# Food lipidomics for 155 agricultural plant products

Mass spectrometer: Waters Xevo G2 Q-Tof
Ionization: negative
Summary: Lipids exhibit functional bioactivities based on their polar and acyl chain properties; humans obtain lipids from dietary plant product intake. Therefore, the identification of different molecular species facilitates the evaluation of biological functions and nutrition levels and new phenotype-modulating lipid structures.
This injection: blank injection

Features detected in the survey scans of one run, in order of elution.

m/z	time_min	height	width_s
157.054	9.76	6.0e1	2
148.049	9.77	1.6e2	1
157.929	9.77	1.5e2	3
134.036	9.77	1.5e2	1
240.871	9.78	1.2e2	2
138.017	9.78	1.4e2	2
107.028	9.78	7.5e1	4
221.845	9.79	1.6e2	2
231.931	9.79	9.9e1	2
142.880	9.80	2.8e2	2
324.717	9.80	1.9e2	4
100.931	9.80	2.7e2	2
137.035	9.80	1.7e2	1
123.055	9.80	1.6e2	1
139.004	9.81	3.8e2	1
160.845	9.81	3.0e2	2
245.892	9.81	2.1e2	1
300.210	9.82	1.5e2	1
428.628	9.82	3.1e2	1
156.892	9.82	1.8e2	1
106.039	9.82	1.8e2	2
162.894	9.82	1.3e2	2
137.028	9.82	9.1e1	4
130.039	9.83	2.6e2	2
318.717	9.83	2.4e2	1
146.886	9.83	5.8e1	2
322.716	9.83	4.0e2	3
127.051	9.83	1.6e2	2
160.841	9.84	1.8e2	2
123.057	9.84	1.3e2	2
157.932	9.85	1.1e2	2
182.836	9.86	2.5e2	2
134.034	9.86	1.6e2	4
121.035	9.86	1.3e2	3
142.884	9.86	2.9e2	3
320.717	9.86	2.7e2	2
137.009	9.87	1.7e2	2
160.888	9.87	9.9e1	1
189.856	9.87	9.8e1	5
199.804	9.88	3.0e2	2
